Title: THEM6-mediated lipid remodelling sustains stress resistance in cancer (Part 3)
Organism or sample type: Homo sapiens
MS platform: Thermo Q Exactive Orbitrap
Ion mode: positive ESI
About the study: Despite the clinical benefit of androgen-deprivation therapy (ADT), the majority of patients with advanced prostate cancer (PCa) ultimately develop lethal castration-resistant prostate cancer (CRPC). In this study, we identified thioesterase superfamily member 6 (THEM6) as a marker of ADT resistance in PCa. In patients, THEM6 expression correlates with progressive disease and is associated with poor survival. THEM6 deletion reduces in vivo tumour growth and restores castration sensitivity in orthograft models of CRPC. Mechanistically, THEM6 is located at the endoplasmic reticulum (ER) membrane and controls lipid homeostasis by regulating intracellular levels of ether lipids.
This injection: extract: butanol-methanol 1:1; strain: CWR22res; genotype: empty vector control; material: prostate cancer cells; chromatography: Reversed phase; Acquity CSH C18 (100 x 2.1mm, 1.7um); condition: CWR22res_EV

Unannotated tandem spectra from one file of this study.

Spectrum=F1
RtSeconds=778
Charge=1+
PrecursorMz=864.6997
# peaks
279.809 18 | 197.081 100 | 196.072 21 | 161.960 15 | 109.101 15 |
79.885 13
//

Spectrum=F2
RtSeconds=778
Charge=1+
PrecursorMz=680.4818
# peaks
675.812 28 | 663.448 91 | 607.386 100 | 551.323 61 | 495.263 26 |
376.198 29 | 304.099 25 | 292.298 25 | 264.266 35 | 73.092 25
//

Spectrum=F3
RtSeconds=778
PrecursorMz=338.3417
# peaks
338.342 10 | 298.168 3 | 240.924 4 | 142.948 100 | 122.136 2 |
85.979 2 | 75.091 2 | 70.997 2
//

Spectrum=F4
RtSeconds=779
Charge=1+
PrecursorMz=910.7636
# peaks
763.651 38 | 683.102 34 | 546.159 32 | 345.175 30 | 337.125 29 |
184.073 100 | 160.107 30 | 71.933 24 | 69.983 27
//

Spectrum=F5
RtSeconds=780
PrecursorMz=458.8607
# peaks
263.074 4 | 262.906 100 | 244.895 12 | 238.952 4 | 164.929 26 |
142.948 4 | 129.059 3 | 108.025 3
//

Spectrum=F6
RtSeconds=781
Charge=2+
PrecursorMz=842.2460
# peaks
429.089 29 | 371.101 30 | 359.028 40 | 357.067 16 | 356.068 36 |
355.069 100 | 300.062 14 | 299.060 44 | 285.009 19 | 223.062 29
//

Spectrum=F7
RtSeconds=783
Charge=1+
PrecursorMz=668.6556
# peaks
633.620 40 | 592.223 22 | 477.349 23 | 313.273 100 | 298.254 21 |
274.912 20 | 222.150 19 | 197.773 17 | 196.008 19 | 98.082 18
//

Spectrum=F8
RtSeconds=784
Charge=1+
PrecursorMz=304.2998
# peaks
304.299 100 | 199.169 20 | 189.115 7 | 164.929 22 | 111.116 58 |
96.007 7 | 68.007 6 | 66.933 6
//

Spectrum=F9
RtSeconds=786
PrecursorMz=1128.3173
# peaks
429.087 59 | 415.035 17 | 359.027 52 | 355.069 100 | 299.060 68 |
239.094 61 | 225.042 23 | 221.083 17 | 167.055 20 | 149.044 15
//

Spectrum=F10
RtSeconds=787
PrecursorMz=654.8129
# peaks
525.757 6 | 447.027 6 | 360.880 9 | 341.241 5 | 338.385 5 |
293.074 5 | 262.906 100 | 209.218 6
//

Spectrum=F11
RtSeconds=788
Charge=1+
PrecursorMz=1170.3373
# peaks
906.969 100 | 717.503 97 | 468.176 88 | 284.863 87 | 104.885 73
//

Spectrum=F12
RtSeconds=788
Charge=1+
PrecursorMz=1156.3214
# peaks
351.823 90 | 319.300 85 | 279.723 100 | 207.152 74
//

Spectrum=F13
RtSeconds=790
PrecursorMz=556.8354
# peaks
262.906 100 | 244.895 8 | 184.850 4 | 164.929 10 | 78.921 4
//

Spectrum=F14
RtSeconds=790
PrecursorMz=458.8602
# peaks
264.975 3 | 262.906 100 | 244.896 7 | 222.787 4 | 164.929 21 |
142.948 3 | 130.026 3 | 70.884 3 | 56.057 4
//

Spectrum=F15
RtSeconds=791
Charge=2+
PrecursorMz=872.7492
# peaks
1510.896 14 | 1273.612 13 | 1185.609 16 | 705.191 13 | 647.241 14 |
480.845 28 | 421.474 12 | 382.863 100 | 226.194 9 | 190.634 8
//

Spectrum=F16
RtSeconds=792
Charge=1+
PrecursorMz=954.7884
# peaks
227.410 9 | 184.073 100 | 152.740 8 | 124.821 9 | 111.831 8 |
111.181 7 | 91.294 16 | 75.380 6
//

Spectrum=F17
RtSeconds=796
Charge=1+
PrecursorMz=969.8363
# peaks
923.455 8 | 875.159 7 | 862.626 7 | 603.547 6 | 557.436 7 |
368.814 6 | 241.298 5 | 184.073 100 | 178.793 6 | 70.901 5
//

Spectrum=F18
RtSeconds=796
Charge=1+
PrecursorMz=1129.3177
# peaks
1042.349 75 | 936.648 74 | 855.152 65 | 355.068 87 | 333.410 59 |
239.095 100
//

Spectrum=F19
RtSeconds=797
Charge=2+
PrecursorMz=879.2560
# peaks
675.347 12 | 429.089 34 | 371.101 31 | 359.028 26 | 356.070 30 |
355.068 100 | 299.060 48 | 286.010 15 | 285.010 15 | 223.063 15
//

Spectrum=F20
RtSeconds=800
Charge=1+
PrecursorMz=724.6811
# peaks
689.642 100 | 451.409 90 | 379.223 17 | 341.308 14 | 313.272 94 |
218.906 18 | 206.006 14 | 195.822 13 | 56.058 10
//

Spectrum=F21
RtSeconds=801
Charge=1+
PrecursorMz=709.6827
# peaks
340.292 100 | 147.492 79 | 125.927 71 | 78.601 64 | 52.599 74
//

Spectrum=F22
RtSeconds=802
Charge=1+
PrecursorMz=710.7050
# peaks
461.165 78 | 155.208 64 | 91.292 100 | 83.781 70 | 82.170 62 |
64.702 65 | 58.574 67 | 58.355 55 | 51.713 57
//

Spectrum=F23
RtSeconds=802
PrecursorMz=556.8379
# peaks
553.448 5 | 525.153 4 | 483.903 4 | 324.805 4 | 283.324 5 |
262.906 100 | 164.929 10 | 71.979 4 | 64.949 5
//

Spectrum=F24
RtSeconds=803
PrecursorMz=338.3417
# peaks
338.340 8 | 240.925 3 | 155.938 2 | 142.948 100 | 116.011 3
//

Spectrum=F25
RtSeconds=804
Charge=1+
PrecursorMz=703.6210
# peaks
703.617 100 | 172.003 16 | 118.904 16 | 102.887 16 | 56.060 14 |
53.049 15
//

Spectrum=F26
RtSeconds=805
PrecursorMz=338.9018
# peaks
142.948 100
//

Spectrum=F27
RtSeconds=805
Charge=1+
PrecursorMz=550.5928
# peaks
287.267 100 | 145.091 76 | 58.071 64
//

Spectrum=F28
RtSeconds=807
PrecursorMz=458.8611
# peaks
262.906 100 | 244.896 12 | 197.220 4 | 164.942 5 | 164.930 27 |
142.946 4 | 69.933 3
//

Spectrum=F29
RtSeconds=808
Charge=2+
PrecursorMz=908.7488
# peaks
1127.142 100 | 258.500 71 | 246.521 68 | 155.477 68 | 130.741 45
//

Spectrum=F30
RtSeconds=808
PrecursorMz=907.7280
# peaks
786.518 80 | 748.211 100 | 685.239 81 | 331.132 81 | 320.034 75 |
152.099 70 | 98.073 72
//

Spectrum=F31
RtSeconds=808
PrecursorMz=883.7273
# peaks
319.363 47 | 269.787 41 | 224.220 42 | 223.964 39 | 202.211 36 |
198.084 52 | 197.080 100 | 98.884 35 | 74.020 35 | 70.880 34
//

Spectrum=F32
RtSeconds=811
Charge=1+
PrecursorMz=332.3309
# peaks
332.330 100 | 259.189 5 | 203.126 7 | 149.059 30 | 89.065 4 |
58.065 4
//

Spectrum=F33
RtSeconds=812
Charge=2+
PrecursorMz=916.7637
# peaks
430.089 20 | 429.087 29 | 371.100 29 | 360.028 20 | 359.027 38 |
357.065 27 | 356.069 43 | 355.069 100 | 299.061 50 | 285.009 22
//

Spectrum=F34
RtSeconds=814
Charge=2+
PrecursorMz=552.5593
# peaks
877.451 11 | 552.556 100 | 342.917 10 | 312.288 27 | 268.300 15 |
189.932 10 | 103.775 10 | 91.601 8 | 87.246 11 | 79.468 9
//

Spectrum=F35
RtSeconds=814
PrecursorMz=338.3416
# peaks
338.340 14 | 240.923 3 | 152.026 2 | 142.948 100
//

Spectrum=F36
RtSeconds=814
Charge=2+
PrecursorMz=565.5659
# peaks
934.309 7 | 710.360 7 | 707.295 6 | 583.205 7 | 565.562 100 |
428.932 7 | 392.493 7 | 338.304 7 | 312.289 6 | 268.298 17
//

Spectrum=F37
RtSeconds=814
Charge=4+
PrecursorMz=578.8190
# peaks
397.130 9 | 382.864 100 | 284.888 19 | 275.588 7 | 275.437 8
//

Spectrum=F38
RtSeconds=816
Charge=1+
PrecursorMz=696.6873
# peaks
661.646 69 | 636.447 32 | 549.104 32 | 463.784 35 | 313.272 100 |
203.035 33 | 195.768 28 | 154.913 27 | 83.085 25
//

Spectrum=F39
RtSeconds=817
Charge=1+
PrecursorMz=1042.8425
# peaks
705.392 7 | 682.426 7 | 184.073 100 | 96.100 5 | 95.992 6
//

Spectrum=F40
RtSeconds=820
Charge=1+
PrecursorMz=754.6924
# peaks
509.452 100 | 495.444 50 | 481.426 54 | 407.141 46 | 184.940 55
//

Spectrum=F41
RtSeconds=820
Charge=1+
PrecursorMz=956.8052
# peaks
267.545 10 | 184.073 100 | 116.094 7 | 89.138 7 | 67.825 7
//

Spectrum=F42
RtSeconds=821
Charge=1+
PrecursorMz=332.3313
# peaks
332.330 100 | 240.266 4 | 149.059 32 | 98.984 3 | 93.118 3 |
91.054 7
//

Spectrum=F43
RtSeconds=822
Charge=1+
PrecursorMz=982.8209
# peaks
640.957 15 | 217.714 10 | 184.073 100 | 139.622 11 | 92.262 10 |
74.512 9
//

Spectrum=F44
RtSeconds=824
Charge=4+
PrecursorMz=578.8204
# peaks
1457.267 10 | 1126.591 9 | 844.927 8 | 841.058 8 | 734.457 7 |
662.612 7 | 382.910 13 | 382.864 100 | 284.887 20 | 164.930 8
//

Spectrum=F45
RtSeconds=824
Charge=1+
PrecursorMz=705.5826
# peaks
705.579 100 | 413.972 10 | 368.995 9 | 317.010 10 | 254.215 8 |
172.988 9 | 59.908 7
//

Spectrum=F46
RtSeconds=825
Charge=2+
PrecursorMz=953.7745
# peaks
430.091 18 | 429.087 26 | 371.099 36 | 359.027 42 | 357.065 24 |
356.069 51 | 355.068 100 | 300.062 19 | 299.060 45 | 285.007 28
//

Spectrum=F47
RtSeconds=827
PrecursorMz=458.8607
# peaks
262.906 100 | 244.895 12 | 164.930 30 | 58.084 4
//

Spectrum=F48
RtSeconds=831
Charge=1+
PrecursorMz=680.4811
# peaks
663.444 60 | 607.390 100 | 551.328 45 | 495.263 22 | 305.349 14 |
288.170 14 | 130.172 14 | 103.948 11 | 78.952 12 | 51.049 10
//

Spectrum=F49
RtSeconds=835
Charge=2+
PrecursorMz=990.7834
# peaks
431.084 14 | 430.086 17 | 429.087 23 | 371.101 35 | 359.027 37 |
357.067 24 | 356.067 41 | 355.069 100 | 299.061 41 | 285.009 21
//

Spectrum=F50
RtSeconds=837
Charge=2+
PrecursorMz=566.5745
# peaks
566.572 100 | 557.566 13 | 447.458 9 | 340.320 13 | 337.147 8 |
329.495 8 | 312.287 10 | 268.300 14 | 225.000 8 | 109.490 7
//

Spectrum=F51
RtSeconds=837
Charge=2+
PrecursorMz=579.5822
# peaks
949.077 5 | 579.580 100 | 576.423 5 | 571.076 4 | 570.570 6 |
340.317 9 | 338.303 9 | 268.298 11 | 138.830 4 | 91.294 4
//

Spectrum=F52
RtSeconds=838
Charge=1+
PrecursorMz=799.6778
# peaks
799.673 100 | 535.594 22 | 509.932 23 | 372.907 22 | 160.952 19
//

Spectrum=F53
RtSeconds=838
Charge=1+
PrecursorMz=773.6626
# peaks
773.661 100 | 324.177 17 | 231.006 18 | 114.056 18 | 60.076 12
//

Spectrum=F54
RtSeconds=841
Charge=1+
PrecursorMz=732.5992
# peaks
659.611 39 | 643.003 39 | 546.029 47 | 445.276 87 | 322.023 37 |
269.834 36 | 192.998 78 | 174.987 44 | 120.978 100 | 55.018 40
//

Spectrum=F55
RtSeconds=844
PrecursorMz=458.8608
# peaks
396.777 4 | 352.359 4 | 286.129 4 | 262.906 100 | 244.895 14 |
164.929 26
//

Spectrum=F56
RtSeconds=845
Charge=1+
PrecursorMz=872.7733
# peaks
601.511 22 | 575.497 32 | 510.977 14 | 417.003 14 | 382.865 100 |
340.258 13
//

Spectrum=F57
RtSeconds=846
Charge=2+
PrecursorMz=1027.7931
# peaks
429.086 33 | 371.099 29 | 359.027 50 | 357.067 19 | 356.070 34 |
355.068 100 | 300.061 16 | 299.061 42 | 285.009 27 | 223.063 16
//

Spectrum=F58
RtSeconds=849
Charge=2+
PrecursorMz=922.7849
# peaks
1693.432 13 | 1068.048 10 | 649.520 16 | 623.505 25 | 577.516 100 |
446.084 9 | 418.045 8 | 355.070 11 | 312.773 7 | 252.210 7
//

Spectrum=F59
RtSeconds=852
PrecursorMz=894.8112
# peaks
758.452 18 | 659.872 15 | 647.052 16 | 631.511 15 | 605.543 20 |
577.518 100 | 561.003 18 | 339.290 23 | 331.988 16 | 156.103 14
//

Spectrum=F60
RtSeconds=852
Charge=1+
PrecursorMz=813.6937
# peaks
781.022 100 | 676.943 100 | 631.809 99
//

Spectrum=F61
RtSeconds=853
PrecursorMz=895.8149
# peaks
766.448 51 | 668.012 47 | 663.447 48 | 650.995 60 | 578.522 100 |
568.906 52 | 98.870 41
//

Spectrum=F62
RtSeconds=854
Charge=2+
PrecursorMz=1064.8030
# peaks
2124.418 19 | 2020.629 20 | 625.146 16 | 429.088 40 | 371.101 21 |
359.028 56 | 356.069 41 | 355.068 100 | 299.061 35 | 285.009 24
//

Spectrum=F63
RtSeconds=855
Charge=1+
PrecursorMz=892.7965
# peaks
841.296 37 | 707.305 37 | 579.522 34 | 577.515 100 | 154.068 34
//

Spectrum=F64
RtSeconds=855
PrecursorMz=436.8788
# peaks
422.300 3 | 305.004 3 | 289.081 3 | 240.924 29 | 195.221 4 |
149.892 4 | 149.023 4 | 142.948 100 | 97.115 3 | 86.015 3
//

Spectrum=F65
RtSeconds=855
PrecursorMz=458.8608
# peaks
329.076 3 | 262.906 100 | 244.895 9 | 242.805 4 | 164.929 23 |
98.095 3
//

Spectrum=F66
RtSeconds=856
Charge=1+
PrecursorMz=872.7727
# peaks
616.825 20 | 551.502 28 | 475.404 19 | 382.864 100 | 380.004 20 |
232.160 16 | 85.935 15
//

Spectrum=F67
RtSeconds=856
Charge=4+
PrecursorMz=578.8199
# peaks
2212.020 8 | 2208.550 9 | 2134.318 7 | 2108.614 10 | 1341.699 7 |
639.074 6 | 539.280 6 | 382.864 100 | 364.854 7 | 284.887 17
//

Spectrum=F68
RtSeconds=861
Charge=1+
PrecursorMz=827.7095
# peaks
827.706 100 | 651.699 14 | 551.158 13 | 71.083 10
//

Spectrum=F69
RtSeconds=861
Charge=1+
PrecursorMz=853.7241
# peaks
853.721 100 | 623.993 7 | 599.498 8 | 571.469 9 | 341.074 9 |
98.074 8 | 94.859 7
//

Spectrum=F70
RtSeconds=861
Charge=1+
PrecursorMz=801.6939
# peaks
801.690 100 | 782.543 10 | 658.241 10 | 612.375 8 | 545.452 11 |
523.468 14 | 489.516 8 | 431.685 9 | 340.287 8 | 163.207 7
//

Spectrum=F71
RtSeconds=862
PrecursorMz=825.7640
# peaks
822.498 15 | 580.521 81 | 579.520 72 | 578.517 29 | 552.497 84 |
551.488 100 | 550.486 27 | 526.478 60 | 525.476 67 | 524.475 38
//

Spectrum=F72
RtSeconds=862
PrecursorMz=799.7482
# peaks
554.514 24 | 553.505 53 | 552.504 36 | 526.477 56 | 525.473 100 |
524.476 48 | 446.404 21 | 272.342 19 | 226.108 19 | 138.970 20
//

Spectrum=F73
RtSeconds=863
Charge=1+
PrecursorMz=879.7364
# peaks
879.740 100 | 777.761 19 | 719.691 20 | 407.959 16 | 346.822 15 |
304.374 16 | 300.150 17 | 268.264 19 | 76.088 16
//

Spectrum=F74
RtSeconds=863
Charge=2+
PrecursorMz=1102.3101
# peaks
1884.920 21 | 611.523 23 | 429.089 30 | 360.030 31 | 359.028 35 |
357.066 35 | 356.069 36 | 355.069 100 | 299.061 30 | 285.010 36
//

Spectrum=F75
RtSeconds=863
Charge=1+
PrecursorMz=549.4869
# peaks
549.483 100 | 469.475 85 | 384.179 65 | 381.775 68 | 378.894 74 |
193.800 71
//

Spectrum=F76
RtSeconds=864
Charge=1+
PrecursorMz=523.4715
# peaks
220.457 95 | 202.342 89 | 101.670 96 | 91.291 100 | 86.508 96 |
83.145 93 | 69.568 85 | 66.785 79 | 61.473 87 | 56.256 75
//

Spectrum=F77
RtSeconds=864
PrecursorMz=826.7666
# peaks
728.848 47 | 580.522 100 | 553.504 66 | 552.487 94 | 551.491 51 |
549.544 48 | 480.695 49 | 103.848 38 | 70.052 38
//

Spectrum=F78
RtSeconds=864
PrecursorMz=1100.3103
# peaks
804.080 23 | 652.265 24 | 498.375 22 | 429.084 31 | 371.098 34 |
359.026 46 | 355.068 100 | 299.061 43 | 285.009 33 | 189.948 22
//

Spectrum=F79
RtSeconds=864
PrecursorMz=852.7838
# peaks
589.309 49 | 579.519 55 | 578.508 45 | 552.490 100
//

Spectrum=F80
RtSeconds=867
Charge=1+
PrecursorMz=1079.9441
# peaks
752.890 11 | 646.715 10 | 403.726 9 | 197.823 9 | 184.072 100 |
166.864 8
//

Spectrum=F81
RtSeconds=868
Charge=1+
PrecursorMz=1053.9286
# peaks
872.462 9 | 566.556 7 | 184.073 100 | 96.019 6 | 77.990 6
//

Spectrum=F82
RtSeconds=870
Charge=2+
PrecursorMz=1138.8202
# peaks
913.270 18 | 620.477 17 | 429.087 40 | 371.100 42 | 359.028 59 |
357.068 27 | 356.067 28 | 355.068 100 | 299.062 61 | 285.009 40
//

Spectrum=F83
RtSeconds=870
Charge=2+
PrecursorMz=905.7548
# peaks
963.794 13 | 961.799 12 | 905.755 100 | 691.272 11 | 501.812 11 |
462.221 11 | 441.265 11 | 436.230 11 | 264.591 8 | 189.963 7
//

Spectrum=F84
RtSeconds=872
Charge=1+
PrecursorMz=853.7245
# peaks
853.716 100 | 404.357 33 | 372.357 35 | 289.324 32 | 252.821 31 |
112.084 34
//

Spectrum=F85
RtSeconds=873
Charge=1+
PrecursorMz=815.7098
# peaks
815.706 100 | 759.935 28 | 192.338 28 | 142.091 22 | 118.366 21 |
91.292 35 | 87.675 22
//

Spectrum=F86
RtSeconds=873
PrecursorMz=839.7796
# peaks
577.496 59 | 566.504 99 | 565.504 100 | 397.341 56 | 130.838 42
//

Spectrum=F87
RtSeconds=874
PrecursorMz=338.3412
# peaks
338.340 11 | 202.134 3 | 159.387 3 | 144.229 4 | 142.948 100 |
98.253 3 | 94.722 3 | 91.295 3 | 86.462 2
//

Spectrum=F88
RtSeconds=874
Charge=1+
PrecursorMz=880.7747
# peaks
623.501 100 | 482.162 14 | 394.792 12 | 290.079 17 | 132.040 12 |
120.984 15 | 93.979 12 | 90.024 12 | 75.909 11 | 67.936 12
//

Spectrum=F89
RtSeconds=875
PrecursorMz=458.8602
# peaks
390.217 4 | 339.793 4 | 282.196 4 | 262.906 100 | 252.782 5 |
244.896 8 | 203.990 4 | 166.982 3 | 164.929 27
//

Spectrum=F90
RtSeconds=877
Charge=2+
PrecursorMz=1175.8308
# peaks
1126.809 24 | 638.564 21 | 611.556 20 | 595.723 21 | 429.090 37 |
359.028 50 | 356.071 45 | 355.067 100 | 299.061 61 | 285.010 34
//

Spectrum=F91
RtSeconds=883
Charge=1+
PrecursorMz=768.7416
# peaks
545.675 64 | 495.470 100 | 470.575 58 | 322.052 57 | 318.864 58 |
193.880 61
//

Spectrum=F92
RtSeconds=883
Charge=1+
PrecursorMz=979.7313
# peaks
892.935 14 | 881.751 100 | 807.818 13 | 717.834 16 | 462.196 15 |
443.930 14
//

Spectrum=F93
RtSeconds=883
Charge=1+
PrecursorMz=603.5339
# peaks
426.515 100 | 341.510 90 | 289.848 85 | 251.530 79 | 202.651 82 |
162.581 76 | 126.311 76 | 124.429 72 | 119.805 72 | 73.405 74
//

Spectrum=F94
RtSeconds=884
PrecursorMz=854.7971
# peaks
786.887 12 | 581.533 56 | 580.526 100 | 579.524 72 | 578.517 26 |
555.512 33 | 554.511 71 | 553.508 48 | 552.501 30 | 450.819 11
//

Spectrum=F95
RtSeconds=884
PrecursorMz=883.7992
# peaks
779.362 53 | 626.517 100 | 600.499 54 | 421.182 48 | 379.086 52 |
96.887 43
//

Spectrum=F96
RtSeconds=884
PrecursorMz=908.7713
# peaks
908.775 100 | 890.522 12 | 880.557 10 | 861.910 9 | 651.529 22 |
625.518 13 | 545.894 9 | 241.893 8 | 198.953 8 | 166.909 8
//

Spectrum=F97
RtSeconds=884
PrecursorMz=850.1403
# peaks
605.544 3 | 579.528 3 | 577.517 100 | 551.501 52 | 549.486 5 |
313.272 2 | 265.252 3 | 239.236 4 | 95.085 3
//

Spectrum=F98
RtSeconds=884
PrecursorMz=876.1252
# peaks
605.545 2 | 603.533 40 | 577.650 2 | 577.517 100 | 575.500 3 |
265.253 5 | 109.101 3 | 95.085 4
//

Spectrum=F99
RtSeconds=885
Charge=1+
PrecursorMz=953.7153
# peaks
926.096 15 | 855.738 100 | 671.783 16 | 516.760 19 | 486.842 15 |
256.229 15 | 82.058 12
//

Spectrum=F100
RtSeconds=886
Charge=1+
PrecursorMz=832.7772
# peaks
575.499 100 | 549.485 97 | 450.006 34 | 424.516 32 | 403.995 33 |
210.941 34 | 162.810 38 | 139.145 36
//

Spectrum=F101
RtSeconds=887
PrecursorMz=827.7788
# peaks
747.525 48 | 700.801 46 | 554.512 100 | 553.505 99 | 552.504 64 |
383.671 41 | 353.163 41 | 264.832 40 | 222.269 45 | 118.072 39
//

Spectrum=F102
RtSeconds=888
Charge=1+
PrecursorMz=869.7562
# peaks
869.755 100 | 565.680 11 | 305.084 9 | 268.842 9 | 191.986 8 |
162.047 9 | 78.986 7 | 73.925 8 | 66.914 7
//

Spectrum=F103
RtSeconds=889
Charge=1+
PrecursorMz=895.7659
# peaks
895.771 100 | 434.934 12 | 307.766 12 | 233.928 10 | 171.936 11 |
110.094 10
//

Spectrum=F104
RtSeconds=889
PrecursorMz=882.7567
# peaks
882.756 100 | 834.009 7 | 625.516 6 | 604.520 7 | 600.507 9 |
464.003 6 | 420.938 6 | 313.278 6 | 182.029 6 | 82.070 5
//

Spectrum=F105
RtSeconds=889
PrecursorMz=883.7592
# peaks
883.757 100 | 590.833 25 | 556.663 25 | 348.234 25 | 70.047 18
//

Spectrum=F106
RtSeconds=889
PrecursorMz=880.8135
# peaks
211.807 82 | 187.803 100 | 94.902 84 | 64.898 85
//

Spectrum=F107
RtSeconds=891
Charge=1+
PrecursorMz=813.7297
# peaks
813.725 100 | 762.352 15 | 479.973 14 | 417.927 15 | 179.084 12 |
79.088 10
//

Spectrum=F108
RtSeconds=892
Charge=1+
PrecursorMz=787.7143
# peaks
787.705 100 | 361.555 36 | 288.597 31 | 185.605 30 | 99.541 31 |
93.552 29 | 78.031 31 | 72.217 28 | 64.875 29 | 54.736 29
//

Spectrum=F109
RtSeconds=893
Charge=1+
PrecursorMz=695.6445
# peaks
555.754 64 | 370.351 100 | 86.922 43 | 56.040 40
//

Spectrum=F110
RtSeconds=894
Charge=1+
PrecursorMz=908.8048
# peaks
657.979 11 | 651.529 33 | 623.501 100 | 469.418 11 | 444.764 12 |
333.243 11 | 300.070 11 | 197.845 10 | 130.169 9 | 71.003 9
//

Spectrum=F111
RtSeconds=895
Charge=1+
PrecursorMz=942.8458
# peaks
643.566 100 | 390.583 60 | 266.595 64 | 176.486 65 | 70.954 52 |
68.762 52
//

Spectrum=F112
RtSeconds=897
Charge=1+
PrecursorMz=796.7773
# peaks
747.388 35 | 537.526 58 | 523.501 99 | 492.000 35 | 404.846 100 |
282.119 32 | 253.918 41 | 85.101 38 | 71.085 52 | 57.070 51
//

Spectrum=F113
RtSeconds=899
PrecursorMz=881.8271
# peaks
843.208 38 | 772.137 38 | 608.559 85 | 607.555 100 | 581.538 46 |
579.521 66 | 544.169 39 | 529.024 38 | 345.362 34
//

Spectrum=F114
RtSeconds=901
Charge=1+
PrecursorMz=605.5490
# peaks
605.547 100 | 557.575 43 | 548.387 38 | 368.264 36 | 364.428 34 |
240.997 36 | 63.998 33
//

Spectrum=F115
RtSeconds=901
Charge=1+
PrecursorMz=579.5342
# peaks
579.526 100 | 520.932 97 | 380.350 85 | 287.301 79 | 278.940 78 |
200.182 65 | 184.857 80
//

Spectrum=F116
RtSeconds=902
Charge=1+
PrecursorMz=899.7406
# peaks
802.579 100 | 770.123 67 | 703.902 68 | 522.404 74 | 226.893 74 |
205.891 64
//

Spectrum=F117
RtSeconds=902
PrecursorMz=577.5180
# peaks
577.515 97 | 201.722 56 | 153.884 64 | 118.157 50 | 98.717 52 |
91.293 100 | 60.499 50 | 58.398 42 | 50.673 48
//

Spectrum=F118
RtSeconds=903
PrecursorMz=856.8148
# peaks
582.538 100 | 263.763 36 | 223.750 30 | 202.011 32 | 182.009 33 |
168.151 29 | 165.041 29
//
